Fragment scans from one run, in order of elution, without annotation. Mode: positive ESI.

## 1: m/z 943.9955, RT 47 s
179.098,581; 227.817,253; 255.121,954; 325.204,566; 338.109,790; 366.133,536; 430.934,447; 529.755,984; 618.846,566; 686.727,596; 712.306,522; 838.440,626; 921.315,403; 943.993,10000

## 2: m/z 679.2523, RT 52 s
294.772,252; 299.058,272; 336.986,208; 337.044,307; 337.101,4824; 338.104,1553; 339.099,208; 365.134,10000; 366.134,3367; 367.150,652; 417.030,242; 478.130,247; 486.091,237

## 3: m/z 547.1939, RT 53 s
105.007,310; 131.971,249; 167.038,255; 233.043,733; 233.079,1277; 251.022,265; 267.102,321; 333.176,204; 336.666,255; 337.103,10000; 337.862,265; 338.048,229; 338.110,1786; 339.081,321; 339.104,331; 526.982,387

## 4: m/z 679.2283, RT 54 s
121.030,208; 243.099,361; 337.103,5176; 338.109,1592; 339.083,358; 339.134,215; 365.008,351; 365.065,773; 365.129,10000; 366.140,3013; 367.136,408

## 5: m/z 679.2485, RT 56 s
243.106,233; 336.998,314; 337.104,5913; 338.103,1233; 339.106,378; 358.016,215; 365.133,10000; 366.043,311; 366.139,2169; 367.134,487

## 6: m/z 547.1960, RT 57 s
233.076,2035; 235.054,320; 335.213,211; 337.026,716; 337.099,10000; 337.212,417; 338.044,215; 338.107,1554; 339.060,240; 339.102,228; 365.148,320; 545.203,202

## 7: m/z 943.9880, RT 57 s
283.169,631; 381.100,769; 395.480,769; 454.919,690; 478.928,789; 512.901,908; 608.154,927; 609.279,533; 615.171,631; 626.513,947; 658.972,1460; 679.003,908; 723.100,612; 810.054,552; 826.375,690; 901.837,533; 932.873,612; 943.974,10000

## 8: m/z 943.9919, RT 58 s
149.046,8528; 424.464,9181; 480.493,10000; 480.983,6886; 548.963,5244; 663.323,7870; 678.937,6555; 697.508,7047; 718.394,3606; 787.966,3606; 835.076,6555; 848.246,6067

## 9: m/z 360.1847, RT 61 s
99.106,901; 105.025,1164; 116.024,770; 139.956,1115; 149.063,803; 163.015,672; 163.049,1279; 163.076,10000; 163.800,672; 164.081,1853; 233.073,803; 331.211,574; 339.193,525; 341.198,853; 341.316,738; 343.164,656; 357.075,770

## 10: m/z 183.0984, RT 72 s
113.963,3086; 123.968,4010; 141.947,4381; 159.968,10000; 160.971,3333; 165.088,2653; 176.972,1481

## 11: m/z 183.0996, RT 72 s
109.105,5997; 141.955,10000; 147.116,3499; 157.974,4872; 165.083,6623; 177.985,6998

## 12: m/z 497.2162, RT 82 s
109.104,265; 183.098,305; 261.100,557; 325.201,318; 335.007,278; 337.037,1625; 337.103,10000; 338.109,2056; 339.069,226; 339.109,497; 356.197,272; 453.281,232; 495.285,259

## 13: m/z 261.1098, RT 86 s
189.147,5334; 211.049,7001; 221.151,10000; 243.082,8998

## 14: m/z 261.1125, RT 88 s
243.034,10000

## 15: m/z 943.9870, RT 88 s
321.383,671; 365.136,443; 383.198,405; 384.939,1025; 424.434,544; 433.506,519; 444.985,443; 480.489,418; 480.947,544; 550.903,544; 566.940,532; 677.984,570; 715.004,836; 766.921,443; 769.915,392; 901.963,684; 922.989,646; 943.990,10000

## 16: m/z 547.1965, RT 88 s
115.959,353; 229.924,297; 233.069,1659; 233.994,204; 263.083,242; 267.035,359; 305.759,403; 336.723,266; 337.008,310; 337.101,10000; 337.183,266; 338.029,756; 338.099,2241; 513.126,217

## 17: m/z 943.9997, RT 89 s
311.060,488; 475.129,701; 557.233,1210; 565.925,743; 588.915,234; 665.319,510; 698.870,913; 775.409,849; 830.167,722; 943.997,10000

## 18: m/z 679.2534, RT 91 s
337.106,5312; 338.107,1021; 365.023,202; 365.134,10000; 366.136,1566; 367.148,249

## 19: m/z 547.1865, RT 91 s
160.946,249; 163.055,321; 233.076,2295; 234.077,216; 261.091,232; 263.090,232; 323.258,221; 336.829,304; 336.974,315; 337.037,1084; 337.104,10000; 338.026,221; 338.053,453; 338.090,1289; 339.101,697; 365.122,210; 526.980,526; 545.132,249

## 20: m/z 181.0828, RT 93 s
105.028,6591; 116.007,4774; 121.102,3750; 131.967,6024; 151.025,4548; 159.968,10000; 165.083,8754

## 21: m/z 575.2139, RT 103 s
232.926,1208; 233.061,3308; 257.096,1787; 261.078,1619; 261.113,6064; 267.039,1328; 317.106,1160; 337.102,8696; 338.109,2803; 345.018,1522; 353.220,1183; 364.935,1087; 365.053,1328; 365.126,10000; 366.144,1981; 377.097,1135; 417.132,1135; 435.088,1111

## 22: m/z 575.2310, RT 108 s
211.054,728; 231.046,1003; 233.080,1505; 261.111,4336; 262.107,518; 265.125,712; 291.084,793; 299.118,647; 337.066,2654; 337.101,10000; 337.163,1036; 338.103,890; 339.077,615; 365.133,8315; 366.147,2847; 427.139,760; 516.205,1003; 560.042,825

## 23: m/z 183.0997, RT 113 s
91.051,6167; 93.068,4165; 95.088,4334; 97.971,5083; 99.047,4416; 113.957,2500; 123.043,5332; 137.095,9580; 159.965,7246; 165.098,2832; 177.977,10000

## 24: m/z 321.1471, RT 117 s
123.043,1253; 165.082,946; 231.060,1023; 256.094,1560; 257.247,1458; 261.163,333; 267.176,1176; 285.023,1816; 286.075,435; 290.024,1253; 296.967,1100; 303.142,10000; 304.115,2378; 304.144,1764; 319.232,2609

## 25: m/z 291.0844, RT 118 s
123.010,787; 123.043,3267; 139.039,8345; 140.047,1181; 147.025,1004; 161.055,2659; 165.024,2185; 165.052,3347; 173.130,728; 177.047,1417; 181.054,709; 207.066,5020; 249.064,728; 259.111,787; 269.124,964; 273.056,1102; 289.261,1161; 291.081,10000

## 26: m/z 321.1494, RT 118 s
139.030,2043; 213.090,1738; 259.120,1781; 277.033,956; 291.040,2608; 293.046,565; 297.001,2522; 303.144,10000; 304.133,2217; 319.113,1173; 319.226,1304

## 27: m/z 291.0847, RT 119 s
123.043,8013; 124.044,857; 139.037,10000; 140.053,770; 147.043,2025; 149.133,696; 151.038,1317; 151.081,1354; 152.030,745; 161.037,907; 161.057,2385; 165.049,6597; 169.051,870; 189.055,1056; 197.045,708; 207.052,1205; 259.115,708; 273.078,758

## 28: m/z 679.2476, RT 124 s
337.101,5098; 338.061,209; 338.110,834; 365.135,10000; 366.141,2000; 367.123,298; 367.157,329

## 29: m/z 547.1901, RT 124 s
157.075,314; 223.098,381; 228.967,319; 232.144,406; 233.079,1261; 234.095,314; 336.967,257; 337.005,489; 337.103,10000; 338.038,257; 338.069,520; 338.104,2244; 339.051,340; 339.098,360; 371.091,262; 386.087,350; 421.786,417; 527.200,262

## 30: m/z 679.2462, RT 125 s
337.106,5371; 338.102,779; 339.107,303; 365.135,10000; 366.082,300; 366.136,2316; 367.087,323; 367.147,399

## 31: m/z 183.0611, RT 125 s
119.073,6455; 119.090,5698; 131.975,5570; 148.981,4430; 159.962,10000; 161.009,3545; 165.053,4306; 165.093,6076

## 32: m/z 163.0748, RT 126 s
105.012,1221; 105.036,5093; 119.085,681; 144.075,704; 147.037,493; 163.073,10000

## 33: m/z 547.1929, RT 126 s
133.964,202; 233.077,1416; 337.005,335; 337.102,10000; 337.742,205; 338.110,1915; 545.170,286

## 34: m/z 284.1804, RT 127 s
89.041,2279; 90.063,4558; 97.091,3080; 99.103,1856; 109.072,2490; 133.082,10000; 151.093,2237; 163.151,2743; 167.141,2911; 177.076,1983; 177.116,3672; 195.124,4683; 209.188,2658; 215.202,2616; 221.133,3672; 227.185,2448; 247.242,2658; 265.256,2067

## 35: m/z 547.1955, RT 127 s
131.976,274; 151.985,230; 163.082,297; 199.026,233; 225.115,260; 233.057,689; 233.083,1619; 234.091,277; 337.105,10000; 338.107,2034; 339.094,260; 508.996,328

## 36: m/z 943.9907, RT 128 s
191.069,1018; 275.055,896; 287.042,754; 291.091,937; 337.057,754; 356.982,1100; 369.101,1649; 387.031,774; 393.147,794; 546.059,1018; 594.472,754; 663.068,978; 663.351,978; 734.196,754; 758.190,998; 883.235,937; 941.492,876; 943.999,10000

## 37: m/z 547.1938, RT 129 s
133.961,242; 171.006,210; 184.078,411; 233.037,230; 233.079,1243; 234.085,254; 259.099,210; 301.063,210; 313.153,218; 336.957,307; 337.012,496; 337.100,10000; 338.110,1694; 343.191,202; 367.133,250; 374.999,274; 413.169,210; 545.236,218

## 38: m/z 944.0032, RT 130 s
322.969,9230; 338.106,10000; 355.436,7112; 382.109,7497; 501.148,5767; 503.998,4422; 514.242,4807; 545.959,7882; 569.151,5000; 598.348,6152; 602.127,6727; 645.146,9422; 657.982,8845; 663.477,8652; 727.202,7689; 790.014,3845; 895.136,10000

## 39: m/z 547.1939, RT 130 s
105.011,206; 228.915,273; 233.079,1232; 279.084,232; 285.076,225; 325.979,262; 337.103,10000; 338.100,2213; 339.116,490; 463.999,266

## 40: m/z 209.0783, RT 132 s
105.032,540; 115.987,762; 121.075,344; 149.031,356; 149.060,1437; 153.089,639; 178.067,307; 179.017,676; 179.037,1254; 191.078,479; 194.063,160; 209.076,10000

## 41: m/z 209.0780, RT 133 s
105.033,1371; 117.090,622; 149.035,406; 149.068,698; 178.053,228; 195.066,470; 203.063,710; 209.075,10000

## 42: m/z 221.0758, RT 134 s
153.024,1428; 160.993,725; 217.067,1428; 221.075,10000

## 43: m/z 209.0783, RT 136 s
149.050,3489; 164.082,1705; 164.152,2673; 177.048,3257; 178.065,2015; 179.006,581; 181.083,3293; 190.113,2947; 194.052,2365; 209.075,10000

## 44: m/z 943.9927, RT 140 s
321.930,897; 340.220,1050; 363.005,1182; 369.133,1138; 418.961,875; 442.997,1292; 525.166,941; 555.007,941; 564.975,1072; 689.035,875; 709.093,766; 725.692,984; 744.007,809; 773.163,919; 803.055,831; 805.213,766; 901.990,1334; 943.991,10000

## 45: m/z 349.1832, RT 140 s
131.066,4794; 151.036,7292; 151.095,5834; 166.086,5418; 185.052,5523; 185.082,9898; 186.084,5418; 205.124,4166; 225.088,10000; 230.046,4895; 231.093,6043; 275.112,6461; 287.131,5729; 309.142,6043; 315.135,6043; 323.179,4794; 333.313,5000; 347.141,5314

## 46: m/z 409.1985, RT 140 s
95.057,1054; 183.101,576; 200.067,613; 247.011,564; 291.121,711; 299.154,674; 307.110,625; 339.194,613; 339.225,527; 361.110,613; 365.155,1213; 383.185,539; 391.200,2756; 392.156,564; 394.208,821; 407.085,833; 407.175,956; 409.201,10000

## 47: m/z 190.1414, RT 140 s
97.061,3533; 113.096,2937; 190.143,10000

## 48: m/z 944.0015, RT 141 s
167.075,1671; 259.078,1351; 263.065,1229; 311.056,958; 335.153,860; 363.045,860; 365.119,1081; 392.002,1130; 433.942,1278; 487.149,1499; 693.031,983; 730.819,2137; 789.853,1696; 789.972,983; 790.031,1179; 791.006,983; 898.164,1130; 943.996,10000

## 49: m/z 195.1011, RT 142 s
109.101,8936; 153.058,10000; 163.071,8332

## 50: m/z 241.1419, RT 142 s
107.087,1293; 115.078,1293; 126.055,1925; 153.089,1494; 155.067,1265; 156.123,2184; 164.066,2213; 170.033,1696; 177.093,1840; 189.035,1523; 197.042,1407; 201.193,1925; 223.101,1523; 223.125,2529; 225.074,1466; 226.019,1925; 226.079,1350; 241.141,10000

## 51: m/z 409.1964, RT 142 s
105.029,7028; 151.023,7702; 171.080,6759; 183.102,7837; 209.080,6759; 233.088,5947; 237.110,7567; 243.061,8383; 267.124,6489; 271.050,7702; 339.183,8922; 342.252,8383; 391.201,9461; 402.255,6489; 407.142,8787; 407.192,10000; 407.237,7702; 407.271,5677

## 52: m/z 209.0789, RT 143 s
105.020,349; 127.077,424; 149.008,325; 149.047,762; 149.065,706; 161.958,262; 167.101,368; 180.147,300; 209.078,10000

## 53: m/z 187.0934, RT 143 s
95.084,876; 96.088,1041; 100.086,463; 123.054,479; 123.080,1901; 127.046,1091; 128.055,1091; 141.078,926; 141.093,1637; 144.119,1107; 151.022,479; 151.061,661; 152.080,876; 159.093,1207; 169.082,2463; 171.108,710; 187.092,10000

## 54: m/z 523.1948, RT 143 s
103.043,303; 127.040,309; 147.045,288; 159.997,278; 170.981,293; 209.075,576; 231.066,314; 247.073,350; 261.113,262; 280.091,262; 281.029,262; 336.980,334; 337.101,10000; 338.103,1436; 339.107,684; 365.135,422; 397.880,350; 480.933,288

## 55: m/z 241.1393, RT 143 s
99.019,9729; 107.095,2568; 126.054,7028; 164.078,10000; 165.116,9594; 177.091,8111; 191.059,5948; 221.071,8382; 223.127,5812; 238.095,4729

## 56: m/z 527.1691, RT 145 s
97.017,622; 149.035,577; 162.070,462; 193.056,462; 251.119,622; 263.089,479; 265.054,559; 329.062,515; 337.096,2220; 338.050,524; 338.069,497; 338.111,2469; 339.099,648; 340.136,604; 383.116,595; 524.242,728; 525.205,604; 527.172,10000

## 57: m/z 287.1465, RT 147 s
84.047,3601; 104.113,3555; 139.033,3459; 163.000,2037; 163.070,2465; 167.067,10000; 168.054,2417; 195.097,5073; 213.027,2844; 213.083,5547; 213.112,9761; 223.125,3696; 230.142,2275; 240.153,2512; 245.103,2133; 252.130,2465; 267.165,2228; 269.143,8955

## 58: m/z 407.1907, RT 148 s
105.996,475; 106.025,844; 121.061,565; 124.036,770; 163.068,581; 167.114,491; 211.066,500; 233.070,1097; 249.099,418; 268.067,671; 268.112,467; 337.077,491; 349.142,876; 349.187,966; 349.376,475; 351.184,475; 405.014,508; 407.186,10000

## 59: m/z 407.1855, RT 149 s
105.038,930; 118.085,746; 192.049,930; 195.017,944; 211.066,732; 227.101,873; 227.133,1057; 248.101,817; 249.115,803; 249.135,1028; 268.071,1071; 286.104,732; 321.214,746; 338.107,916; 339.200,1155; 349.174,831; 405.230,775; 407.186,10000

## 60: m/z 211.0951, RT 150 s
95.085,785; 105.036,3093; 106.039,1054; 126.052,516; 143.965,1345; 149.024,1637; 149.059,10000; 165.085,1144; 167.071,1166; 175.075,1547; 187.034,673; 189.044,1458; 193.120,1412

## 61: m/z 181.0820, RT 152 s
93.064,1647; 110.974,4589; 133.062,6703; 140.952,4471; 141.942,4589; 145.103,8234; 159.939,7526; 159.965,10000; 161.091,8234; 164.099,6001; 172.072,5765

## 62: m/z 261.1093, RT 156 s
179.030,7937; 180.945,4704; 191.102,7644; 195.043,10000; 221.129,8530; 233.090,5000; 235.047,8087; 236.920,3968; 237.078,7206; 242.132,6763; 242.179,6617; 242.985,9557

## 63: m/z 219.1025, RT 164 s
157.057,4603; 160.045,4681; 169.070,8173; 174.076,2697; 174.098,4206; 177.097,4286; 180.089,4761; 189.091,10000; 190.087,4522; 197.015,3333; 201.054,4444; 201.089,6428; 215.015,3809

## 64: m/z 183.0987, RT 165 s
95.090,2121; 97.972,1817; 101.058,2770; 123.079,2293; 138.090,1731; 140.022,2683; 159.961,3550; 164.142,1644; 165.096,2033; 167.112,1948; 177.980,4112; 183.099,10000

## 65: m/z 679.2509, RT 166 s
243.099,251; 337.029,436; 337.104,5679; 338.108,820; 365.134,10000; 366.140,2413; 367.122,429

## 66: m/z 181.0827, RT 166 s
131.965,1135; 153.043,1201; 154.092,1332; 159.971,1616; 163.069,851; 176.003,808; 181.083,10000

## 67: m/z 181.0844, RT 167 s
85.018,1517; 95.974,1332; 113.965,1083; 119.091,1641; 159.968,2786; 181.082,10000

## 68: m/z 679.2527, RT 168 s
337.106,5083; 338.106,909; 339.083,201; 365.134,10000; 366.139,2045; 367.145,561

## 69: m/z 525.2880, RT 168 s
85.028,2723; 153.054,4554; 177.095,2723; 189.071,2979; 201.095,2683; 219.088,10000; 241.072,2383; 263.069,2383; 265.107,3065; 265.143,3448; 281.128,2723; 283.142,2511; 311.149,2213; 333.189,2511; 337.097,8174; 339.221,2683; 365.083,2383; 523.159,2511

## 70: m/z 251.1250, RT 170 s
99.033,658; 131.092,504; 159.109,588; 161.130,1093; 163.080,322; 183.096,897; 189.099,854; 191.098,812; 208.056,546; 209.117,476; 213.074,616; 219.103,322; 229.059,588; 233.112,658; 237.036,476; 251.124,10000

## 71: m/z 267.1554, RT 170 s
82.033,1281; 128.066,1205; 149.074,1130; 154.082,847; 161.086,1262; 167.051,1394; 172.082,1017; 189.118,1224; 191.108,1130; 219.101,885; 232.143,829; 233.085,904; 249.038,1111; 249.106,8643; 249.144,1714; 249.976,1205; 250.112,1055; 267.152,10000

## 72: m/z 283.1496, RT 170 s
95.085,1384; 97.096,1483; 99.027,1351; 99.081,2620; 112.089,3938; 123.046,1417; 135.080,1038; 150.110,1005; 163.146,1153; 178.168,1631; 191.172,2207; 194.147,1038; 225.081,1252; 248.223,1087; 251.123,1169; 265.198,1153; 265.251,1813; 283.154,10000

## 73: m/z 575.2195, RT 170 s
159.012,592; 163.080,582; 173.067,720; 233.078,1105; 249.121,681; 259.075,582; 261.111,1963; 265.101,986; 287.034,661; 293.131,848; 337.011,730; 337.060,1538; 337.107,5889; 338.101,1903; 365.056,651; 365.133,10000; 366.129,1144; 367.134,740

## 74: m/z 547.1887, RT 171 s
133.068,273; 133.087,277; 177.110,365; 221.131,252; 233.082,948; 234.069,269; 263.087,311; 265.102,340; 291.161,248; 307.112,273; 336.999,306; 337.101,10000; 338.109,2272; 339.049,252; 365.126,336; 398.176,256; 545.077,248; 545.200,1465

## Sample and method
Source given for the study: environmental samples
Acquired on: maXis
Method: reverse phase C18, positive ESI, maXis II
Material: soil swab near human cadaver
Setting: temperate forest facility
Treatment: cadaver decomposition
Study: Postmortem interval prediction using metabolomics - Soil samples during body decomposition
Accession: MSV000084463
